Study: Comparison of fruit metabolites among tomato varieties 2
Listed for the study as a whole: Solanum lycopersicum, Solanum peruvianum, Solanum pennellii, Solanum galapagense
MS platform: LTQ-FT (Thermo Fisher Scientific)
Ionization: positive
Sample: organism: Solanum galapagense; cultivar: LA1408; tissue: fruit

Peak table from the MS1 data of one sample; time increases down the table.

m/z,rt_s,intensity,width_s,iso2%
1139.648,919,9.9e3,23,-
236.114,919,7.3e3,81,-
377.041,921,5.2e4,64,-
818.411,921,1.7e4,23,-
382.029,921,1.2e4,40,-
609.270,923,6.4e4,16,-
309.144,923,2.6e4,7,-
469.353,923,2.3e4,52,-
376.042,923,2.2e4,18,-
198.185,924,1.4e4,16,-
540.604,924,7.8e3,20,-
811.380,924,6.0e3,11,-
379.044,924,3.9e3,31,-
267.170,926,5.0e4,7,-
541.280,926,1.0e4,9,-
456.153,928,7.1e4,7,-
314.280,928,6.3e4,7,-
1101.660,928,7.0e3,30,-
249.206,931,3.0e4,9,-
284.207,931,2.6e4,12,-
239.212,931,1.0e4,60,-
379.038,933,5.5e4,60,-
142.098,933,3.7e4,16,-
392.148,933,2.0e4,9,-
324.207,933,1.1e4,20,-
355.066,933,1.0e4,9,-
607.264,933,5.5e3,21,-
143.118,935,1.3e4,31,-
198.185,937,1.4e4,11,-
551.351,939,6.6e3,11,-
363.092,940,4.4e4,8,-
540.612,942,3.7e4,127,-
309.998,942,1.0e4,85,-
198.185,944,1.6e4,18,-
346.132,944,1.4e4,7,-
1140.654,944,5.8e3,20,-
249.206,946,2.6e4,17,-
143.118,946,1.0e4,11,-
818.913,948,1.1e4,87,-
1495.777,948,7.8e3,13,-
323.160,950,3.8e4,23,-
609.298,950,1.0e4,122,-
376.042,951,2.0e4,7,-
142.097,955,4.1e4,19,-
295.267,955,7.5e3,12,-
556.148,958,7.1e4,9,-
493.155,958,6.7e4,5,-
207.159,960,1.2e4,67,-
469.354,962,2.1e4,54,-
325.113,962,1.7e4,33,-
378.038,964,2.3e4,125,-
405.175,964,2.1e4,15,-
810.376,964,1.3e4,251,-
198.185,966,1.5e4,12,-
380.033,968,7.5e4,10,-
235.144,968,2.0e4,10,-
376.042,968,1.9e4,14,-
195.088,968,1.5e4,47,-
382.029,968,1.1e4,23,-
407.191,970,6.1e4,6,-
1118.721,970,1.9e4,94,-
249.206,972,3.0e4,18,-
266.232,972,2.5e4,24,-
541.281,972,1.5e4,17,-
382.029,974,1.2e4,10,-
811.375,976,4.6e3,19,-
1124.679,979,9.9e3,38,-
199.029,979,9.1e3,48,-
205.096,981,5.6e4,6,-
812.418,981,8.3e3,75,-
355.102,983,4.5e4,8,-
249.206,983,3.0e4,17,-
323.159,983,3.0e4,10,-
195.088,983,1.4e4,29,-
551.351,983,8.1e3,35,-
236.114,985,6.6e3,30,-
407.190,987,2.7e4,5,-
810.934,987,1.1e4,46,-
612.208,987,9.7e3,58,-
376.045,987,8.7e3,23,-
142.097,988,5.1e4,30,-
611.280,988,2.6e4,5,-
324.207,988,1.0e4,65,-
427.197,990,4.8e4,6,-
265.144,990,3.1e4,7,-
445.201,990,2.8e4,5,-
631.271,990,2.3e4,7,-
378.044,990,6.7e3,72,-
325.113,992,3.1e4,15,-
378.039,994,2.3e4,15,-
239.212,994,1.4e4,19,-
249.206,995,3.0e4,6,-
198.185,995,1.6e4,12,-
257.186,997,1.4e4,12,-
810.879,997,1.1e4,15,-
697.317,999,7.3e4,10,-
265.150,999,4.0e4,8,-
252.217,999,1.3e4,10,-
1139.651,999,1.3e4,12,-
391.284,999,9.4e3,15,-
433.164,1002,1.3e4,10,-
610.294,1002,1.1e4,55,-
1118.721,1004,1.7e4,17,-
609.237,1004,1.3e4,7,-
1123.676,1004,1.2e4,78,-
331.102,1005,5.8e4,7,-
681.222,1007,7.9e4,8,-
142.097,1007,4.5e4,24,-
438.232,1009,7.0e4,7,-
190.107,1009,4.1e4,9,-
197.680,1011,7.0e4,4,-
1495.775,1011,3.4e4,17,-
381.035,1011,2.4e4,22,-
810.373,1011,1.9e4,8,-
430.266,1012,5.9e4,6,-
609.243,1012,1.3e4,12,-
556.147,1015,5.7e4,9,-
325.149,1015,4.2e4,6,-
510.266,1016,3.2e4,6,-
198.185,1016,1.7e4,30,-
307.165,1017,7.3e4,9,-
543.154,1017,5.2e4,6,-
684.233,1017,3.5e4,5,-
249.206,1019,3.3e4,31,-
469.354,1019,2.2e4,29,-
195.087,1019,1.5e4,15,-
377.041,1021,5.0e4,18,-
345.154,1021,3.7e4,7,-
307.165,1022,7.8e4,12,-
341.090,1022,2.4e4,7,-
381.036,1022,1.7e4,52,-
239.212,1022,1.4e4,24,-
325.113,1024,2.2e4,15,-
324.207,1024,1.2e4,12,-
308.001,1024,1.0e4,29,-
382.029,1024,9.7e3,15,-
276.217,1026,3.6e4,11,-
387.092,1026,1.9e4,7,-
379.038,1028,5.0e4,11,-
818.411,1028,1.6e4,19,-
549.254,1029,7.2e4,6,-
337.176,1029,2.0e4,19,-
207.159,1029,1.1e4,23,-
810.934,1029,9.7e3,24,-
252.217,1031,1.0e4,12,-
236.184,1033,4.3e4,55,-
457.222,1033,2.5e4,10,-
143.118,1033,1.2e4,15,-
1103.703,1033,1.1e4,27,-
378.043,1033,9.1e3,12,-
430.223,1035,3.7e4,8,-
1118.724,1035,2.5e4,19,-
195.088,1035,1.5e4,35,-
309.998,1035,1.1e4,19,-
235.184,1035,7.4e3,31,-
381.029,1035,6.0e3,13,-
610.212,1037,8.3e3,26,-
609.270,1039,5.8e4,23,-
142.097,1039,5.1e4,19,-
266.232,1039,2.5e4,32,-
377.041,1041,5.0e4,14,-
355.102,1041,4.6e4,11,-
249.206,1041,2.9e4,33,-
357.118,1043,4.8e4,7,-
401.108,1045,1.9e4,10,-
409.305,1047,6.6e4,8,-
327.106,1047,3.9e4,8,-
367.259,1047,3.1e4,6,-
144.081,1047,2.3e4,5,-
407.167,1048,3.7e4,14,-
1261.789,1048,3.1e4,8,-
382.029,1048,1.5e4,25,-
732.263,1050,5.1e4,8,-
973.463,1050,2.2e4,6,-
142.097,1052,4.6e4,19,-
935.378,1052,3.6e4,6,-
345.118,1052,3.0e4,6,-
377.042,1053,4.8e4,19,-
487.192,1053,2.3e4,8,-
609.270,1055,5.6e4,14,-
411.113,1055,4.1e4,7,-
543.155,1055,3.3e4,9,-
810.397,1055,2.0e4,29,-
408.161,1055,1.1e4,14,-
818.412,1055,1.0e4,13,-
1103.702,1055,9.8e3,9,-
295.103,1057,3.0e4,8,-
308.001,1057,1.1e4,11,-
470.202,1059,2.1e4,8,-
198.185,1059,1.6e4,45,-
307.164,1061,6.2e4,7,-
610.214,1061,9.0e3,13,-
857.420,1062,7.9e4,7,-
623.317,1062,6.4e4,6,-
457.156,1062,6.2e4,7,-
142.098,1062,5.2e4,11,-
610.398,1062,5.1e4,6,-
325.113,1062,1.7e4,9,-
413.202,1062,1.4e4,7,-
963.381,1068,6.3e4,15,-
